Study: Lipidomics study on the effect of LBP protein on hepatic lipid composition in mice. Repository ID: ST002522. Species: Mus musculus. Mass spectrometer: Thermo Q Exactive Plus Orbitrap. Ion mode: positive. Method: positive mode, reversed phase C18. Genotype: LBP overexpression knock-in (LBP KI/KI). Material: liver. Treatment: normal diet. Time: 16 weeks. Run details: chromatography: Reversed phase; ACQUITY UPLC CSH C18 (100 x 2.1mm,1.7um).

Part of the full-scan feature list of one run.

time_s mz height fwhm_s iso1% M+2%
549 274.2750 2.2e5 5 - -
551 885.5514 1.6e6 9 - -
551 271.2276 4.0e5 7 - -
551 279.0943 3.2e5 5 - -
551 255.2327 2.5e5 5 - -
552 766.5633 1.5e6 8 - -
552 790.5779 1.2e6 5 - -
552 817.6219 7.4e5 12 - -
552 916.5301 5.6e5 9 - -
553 301.5477 1.4e6 12 - -
553 802.6090 1.2e6 8 42 -
553 842.5255 1.1e6 9 59 -
553 1197.8117 1.0e6 5 181 -
553 1527.1205 9.6e5 5 - -
553 398.7630 7.0e5 8 - -
553 757.5618 5.6e5 9 - -
554 1570.1059 1.7e6 5 - -
554 1148.8476 1.7e6 5 93 -
554 836.6043 1.2e6 6 - -
554 838.5596 1.2e6 9 43 -
554 785.5316 9.2e5 5 - -
554 910.5125 8.8e5 6 - -
554 858.4975 8.4e5 6 - -
554 917.5422 5.8e5 6 - -
554 355.2857 5.3e5 9 - -
556 835.6074 1.2e6 13 - -
556 835.5337 9.8e5 12 - -
556 878.5231 7.4e5 8 - -
556 788.5463 5.7e5 13 - -
556 538.1656 4.5e5 29 - -
557 850.5477 7.1e5 8 - -
558 794.0628 1.3e6 5 53 -
558 722.5583 9.9e5 5 24 -
558 842.5704 9.2e5 5 - -
558 865.5318 6.3e5 4 - -
558 856.5091 3.0e5 12 - -
560 874.5572 1.5e6 5 50 -
560 874.7892 9.0e5 4 80 -
560 877.8069 8.7e5 4 - -
560 690.5097 7.8e5 7 - -
560 904.8350 4.5e5 20 - -
560 1499.0932 3.1e5 5 - -
560 848.7729 2.6e5 7 - -
560 901.8065 2.6e5 7 - -
560 846.6035 2.2e5 7 - -
560 887.5670 2.1e5 9 - -
561 1502.0223 6.3e5 5 - -
561 1525.1084 5.0e5 5 - -
561 1568.0710 4.4e5 4 - -
561 828.6277 3.8e5 5 - -
561 891.5481 3.4e5 4 - -
561 903.8214 3.4e5 17 - -
561 828.5550 3.2e5 17 36 -
561 1504.0335 2.7e5 5 - -
561 300.1456 2.6e5 52 - -
561 756.5555 1.8e5 7 - -
561 233.1909 1.2e5 20 - -
562 1480.0428 1.5e6 5 100 -
562 1194.8234 9.9e5 5 83 25
562 778.4797 8.0e5 5 50 -
562 599.5065 5.6e5 5 35 -
562 841.6472 4.8e5 5 58 -
562 1200.7843 4.2e5 4 - -
562 824.4777 3.6e5 5 - -
562 1199.7795 3.2e5 5 - -
562 392.2893 2.9e5 49 - -
562 1529.0441 1.7e5 5 - -
562 436.3441 1.5e5 48 - -
564 792.5934 1.4e6 7 54 -
564 1507.0626 3.5e5 5 - -
564 754.5400 1.8e5 8 - -
564 758.2257 1.7e5 48 - -
564 236.1685 1.5e5 16 - -
564 512.4182 1.3e5 41 - -
564 820.5290 1.2e5 5 - -
564 460.3652 1.2e5 47 - -
564 281.2122 1.2e5 46 - -
564 328.2579 8.4e4 9 - -
565 341.2700 8.5e4 12 - -
566 430.3821 5.8e5 7 - -
566 878.4913 4.6e5 7 37 25
566 856.5866 3.7e5 9 52 -
566 872.4763 3.4e5 7 - -
566 429.3744 1.6e5 5 - -
566 946.4830 1.5e5 8 - -
566 687.2048 1.3e5 44 - -
566 853.6460 1.2e5 5 - -
566 237.1495 8.2e4 40 - -
566 492.4072 6.9e4 36 - -
568 810.5040 1.7e6 7 41 -
568 818.6095 7.6e5 8 56 -
568 365.1068 3.8e5 23 - -
568 804.4940 3.5e5 7 35 -
568 1532.0742 3.0e5 5 101 60
568 850.4943 2.9e5 11 - -
568 329.0064 1.9e5 48 - -
568 852.8037 1.9e5 20 - -
568 625.5220 1.8e5 7 - -
568 888.4486 1.8e5 7 - -
568 739.5745 1.8e5 7 - -
568 897.7337 1.7e5 37 - -
568 907.7738 1.6e5 11 - -
568 930.4522 1.4e5 7 - -
568 223.1702 1.2e5 48 - -
568 539.1664 1.0e5 42 - -
568 228.1968 7.4e4 25 - -
569 846.5441 6.2e5 10 58 -
569 717.5933 5.2e5 7 - -
569 792.5517 5.2e5 7 60 -
569 934.6405 4.4e5 7 - -
569 898.5585 3.5e5 10 49 -
569 930.6094 3.1e5 6 - -
569 202.1438 2.7e5 8 - -
569 905.8385 2.4e5 22 - -
569 850.5614 2.4e5 8 - -
569 298.2469 2.0e5 26 - -
569 995.5182 1.9e5 6 - -
569 202.1496 1.4e5 8 - -
569 265.2173 1.3e5 46 - -
569 219.1754 1.3e5 45 - -
569 202.3948 1.2e5 7 - -
569 307.2279 7.7e4 41 - -
570 933.5472 9.6e5 7 50 24
570 836.6063 5.9e5 9 46 -
570 927.5308 3.8e5 7 66 -
570 904.5381 3.3e5 5 - -
570 256.2645 2.4e5 49 - -
570 480.5521 1.9e5 6 - -
570 867.6374 1.5e5 8 - -
570 586.5439 1.1e5 43 - -
570 362.2914 1.1e5 22 - -
570 468.3921 9.7e4 43 - -
570 290.2701 8.1e4 42 - -
572 807.0720 1.1e6 5 - -
572 843.6373 6.4e5 7 33 -
572 828.6254 3.7e5 5 51 -
572 301.5448 3.6e5 8 - -
572 868.5398 3.5e5 7 71 -
572 942.5465 3.5e5 7 56 -
572 864.5284 3.3e5 7 - -
572 411.7709 2.9e5 7 - -
572 201.6395 2.6e5 7 - -
572 926.5194 2.5e5 7 - -
572 884.5134 2.3e5 8 50 -
572 661.4836 2.2e5 8 - -
572 936.5286 2.0e5 5 - -
572 890.5368 1.7e5 9 - -
572 474.3811 1.5e5 36 - -
572 275.2017 1.4e5 46 - -
572 201.6451 1.4e5 7 - -
572 261.2224 1.4e5 46 - -
572 858.5898 1.3e5 8 - -
572 285.2436 1.3e5 46 - -
572 759.2260 1.3e5 45 - -
572 570.4602 1.3e5 45 - -
572 223.1338 1.1e5 22 - -
572 295.2643 1.1e5 44 - -
572 312.2261 1.0e5 5 - -
572 849.7770 1.0e5 16 - -
572 852.5657 9.8e4 8 - -
572 263.2016 8.7e4 44 - -
572 228.2333 8.6e4 38 - -
572 490.3766 8.6e4 16 - -
572 302.2337 8.3e4 22 - -
572 344.2294 6.7e4 21 - -
573 766.5782 1.7e6 8 51 -
573 788.5549 4.4e5 5 34 -
573 419.3173 4.1e5 50 - -
573 891.5472 3.7e5 7 63 -
573 956.4650 2.0e5 8 - -
573 783.5312 1.9e5 5 - -
573 952.5013 1.8e5 7 - -
573 540.4502 1.3e5 11 - -
573 239.2016 1.2e5 27 - -
573 357.3013 1.2e5 19 - -
573 890.4481 1.1e5 10 - -
573 328.2488 1.0e5 12 - -
573 280.2647 1.0e5 37 - -
573 288.2544 9.8e4 41 - -
573 201.1130 8.9e4 15 - -
573 858.7634 8.0e4 21 - -
573 614.5746 7.4e4 38 - -
573 249.2224 7.2e4 34 - -
573 323.2229 7.1e4 34 - -
574 760.4900 1.4e6 7 49 -
574 770.5125 7.6e5 7 48 -
574 828.4780 3.6e5 5 49 -
574 575.5059 3.4e5 5 46 -
574 754.4781 2.5e5 5 - -
574 822.4597 2.5e5 10 - -
574 770.5650 2.3e5 5 - -
574 896.4642 1.7e5 5 - -
574 800.4776 1.6e5 5 - -
574 803.6302 1.6e5 5 - -
574 858.4563 1.6e5 5 - -
574 692.5625 1.5e5 5 - -
574 793.5978 1.0e5 7 - -
574 259.1551 1.0e5 17 - -
574 307.1916 9.1e4 34 - -
574 816.4503 8.8e4 5 - -
574 304.2495 8.5e4 34 - -
574 502.3761 8.5e4 11 - -
574 356.2891 7.2e4 12 - -
574 209.0818 6.7e4 25 - -
576 918.6104 7.5e5 5 47 -
576 641.5540 4.9e5 5 - -
576 923.5662 3.7e5 7 71 -
576 792.4947 2.1e5 7 - -
576 339.2907 1.7e5 48 - -
576 611.4677 1.5e5 7 - -
576 245.2275 1.5e5 48 - -
576 849.5606 1.2e5 7 - -
576 895.7185 1.2e5 37 - -
576 265.2536 9.8e4 38 - -
576 209.1182 9.0e4 42 - -
577 778.5421 1.5e6 6 52 -
577 818.5707 1.3e6 7 50 -
577 800.5239 3.5e5 6 - -
577 901.5818 3.2e5 7 - -
577 1454.8783 2.7e5 6 84 -
577 1476.8598 2.5e5 6 - -
577 900.5743 2.2e5 6 - -
577 202.6479 1.0e5 7 - -
579 774.5473 8.2e5 7 57 13
579 794.5702 5.9e5 8 57 -
579 1450.8460 4.6e5 7 70 -
579 1428.8637 4.4e5 7 88 -
579 747.9097 2.0e5 6 - -
579 839.5660 1.5e5 11 - -
579 886.5588 1.4e5 6 - -
579 857.7601 8.3e4 14 - -
579 546.4028 7.5e4 11 - -
579 241.1809 7.3e4 29 - -
580 786.5065 1.0e6 8 39 -
580 822.6049 4.1e5 8 53 -
580 854.4935 2.7e5 8 50 -
580 601.5230 1.4e5 6 - -
580 1445.8907 1.4e5 6 - -
580 848.4761 1.3e5 6 - -
580 780.4952 1.2e5 6 - -
580 826.4948 1.1e5 6 - -
580 884.4741 1.0e5 6 - -
580 464.3757 8.3e4 26 - -
580 432.2826 7.3e4 27 - -
581 814.5640 7.5e5 10 52 -
581 480.5528 5.8e5 7 37 -
581 232.1169 1.1e5 41 - -
581 350.2556 7.2e4 23 - -
583 711.5001 4.3e5 6 43 -
583 706.5449 2.7e5 6 39 -
583 727.4740 1.5e5 6 - -
583 718.5784 1.5e5 17 44 -
583 546.4890 1.4e5 7 - -
583 380.2157 7.0e4 12 - -
584 790.5767 3.9e5 7 50 -
584 366.8666 6.5e4 10 - -
585 750.5466 4.6e5 7 52 -
585 661.4841 3.1e5 7 43 -
585 413.2680 1.9e5 48 - -
585 656.5284 1.8e5 7 - -
585 886.6364 1.3e5 5 - -
585 878.4932 1.3e5 7 59 -
585 677.4585 1.0e5 7 - -
585 1480.8943 9.0e4 5 - -
585 424.8985 8.3e4 29 - -
585 872.4786 7.6e4 5 - -
585 277.9114 6.6e4 12 - -
587 788.5228 9.9e5 10 48 -
587 810.5073 3.8e5 10 48 -
587 742.5789 2.7e5 5 47 -
587 826.5634 1.4e5 10 62 -
588 816.5939 3.4e5 7 45 -
588 441.2995 1.2e5 44 - -
588 295.9578 8.2e4 15 - -
588 341.2701 7.7e4 26 - -
590 794.5702 1.5e6 7 53 -
590 932.6266 4.7e5 7 60 30
590 862.5596 3.0e5 7 37 -
590 655.5694 2.6e5 7 - -
590 820.6252 1.8e5 8 - -
590 526.4338 1.4e5 48 - -
591 906.6103 1.3e6 7 47 15
591 629.5538 9.4e5 7 48 -
591 911.5666 8.4e5 7 43 -
591 889.5837 4.1e5 7 71 -
591 933.5481 2.8e5 7 - -
591 821.6306 1.6e5 7 - -
591 556.4446 1.1e5 15 - -
591 447.3492 1.0e5 37 - -
591 263.1653 8.9e4 26 - -
591 267.1601 6.9e4 27 - -
591 297.2073 6.8e4 25 - -
592 208.6477 1.3e6 7 15 -
592 857.0880 1.1e6 6 - -
592 832.5875 1.1e6 7 45 -
592 208.8984 7.4e5 7 - -
592 208.6541 7.3e5 7 26 -
592 918.5573 4.9e5 7 45 -
592 914.5439 4.9e5 7 60 -
592 735.5767 4.4e5 6 - -
592 992.5618 4.1e5 7 77 -
592 208.9048 3.8e5 7 - -
592 976.5380 3.5e5 7 56 -
592 934.5316 2.8e5 6 - -
592 845.5929 2.7e5 4 - -
592 878.6411 2.5e5 6 - -
592 954.5539 2.5e5 7 76 -
592 214.1432 2.3e5 7 - -
592 1002.5213 2.3e5 7 - -
592 986.5459 2.3e5 8 - -
592 781.6419 2.0e5 37 - -
592 1006.4806 1.5e5 6 - -
592 844.5842 1.5e5 6 - -
592 900.5722 1.4e5 8 - -
592 342.3104 1.3e5 23 - -
592 1070.5080 1.3e5 6 - -
592 503.4156 1.1e5 32 - -
592 880.8344 1.1e5 30 - -
592 239.1288 1.0e5 21 - -
592 284.2959 8.9e4 32 - -
592 281.1757 8.5e4 43 - -
592 211.0975 7.9e4 19 - -
592 760.2251 7.8e4 28 - -
592 452.3969 7.6e4 29 - -
592 315.2544 7.3e4 25 - -
592 331.0035 7.3e4 30 - -
592 432.3341 7.2e4 22 - -
592 243.1602 7.2e4 26 - -
592 269.1759 7.1e4 26 - -
592 294.2159 6.7e4 23 - -
594 798.6042 6.1e5 11 52 17
594 893.6536 4.4e5 7 56 -
594 941.5640 4.2e5 7 58 -
594 882.6020 3.5e5 6 60 -
594 301.5470 2.9e5 8 - -
594 436.7792 2.6e5 7 - -
594 892.6567 2.2e5 7 - -
594 213.1130 1.7e5 49 - -
594 848.5478 1.5e5 15 - -
594 283.1551 9.4e4 10 - -
594 219.2117 9.2e4 44 - -
594 205.1597 7.3e4 12 - -
594 340.2858 6.9e4 28 - -
594 344.2446 6.8e4 12 - -
594 497.4588 6.6e4 27 - -
594 354.3379 6.6e4 16 - -
595 746.5133 1.4e6 7 42 -
595 792.5562 5.3e5 7 - -
595 768.4965 4.0e5 7 55 -
595 314.2697 1.9e5 46 - -
595 249.1860 1.7e5 49 - -
595 831.5786 9.8e4 6 - -
595 836.4855 9.4e4 5 - -
595 239.1652 9.3e4 28 - -
595 898.7387 9.1e4 28 - -
595 424.3652 8.6e4 26 - -
595 324.2183 8.6e4 26 - -
595 211.1703 7.9e4 29 - -
595 394.3545 7.4e4 19 - -
595 279.1966 7.0e4 32 - -
595 287.2228 6.7e4 30 - -
596 768.5573 1.2e6 7 - -
596 637.4835 4.8e5 8 47 -
596 632.5291 3.6e5 7 47 -
596 653.4582 2.1e5 14 - -
596 438.3809 1.4e5 45 - -
596 522.6000 1.0e5 6 - -
596 350.8939 8.1e4 26 - -
598 750.5463 1.3e6 8 44 13
598 744.5939 1.3e6 7 47 9
598 776.5238 5.1e5 7 47 -
598 790.5392 3.1e5 10 62 -
598 798.5057 2.3e5 7 - -
598 766.5774 1.6e5 6 - -
598 301.1420 1.3e5 45 - -
599 682.5446 1.6e6 6 50 13
599 703.4740 1.0e6 7 49 -
599 710.5772 3.4e5 7 48 -
599 226.9526 3.4e5 30 - -
599 304.8958 1.9e5 33 - -
599 794.5114 1.5e5 7 43 -
599 792.5945 1.2e5 6 - -
599 337.2750 8.9e4 15 - -
601 840.5779 5.4e5 11 48 15
601 288.9232 5.0e5 33 - -
601 770.6098 4.4e5 7 59 -
602 998.2944 7.2e5 5 99 92
602 864.5771 2.2e5 8 - -
602 283.1915 1.5e5 48 - -
602 611.4685 1.1e5 7 - -
602 776.5622 1.1e5 8 - -
602 863.5646 1.0e5 7 - -
602 823.6063 8.8e4 5 - -
602 331.2856 7.1e4 29 - -
603 772.5287 1.3e6 8 41 14
603 892.5290 4.0e5 5 - -
603 818.5267 3.3e5 8 - -
603 879.7450 3.0e5 49 58 -
603 876.5079 3.0e5 5 - -
603 814.5134 2.9e5 5 - -
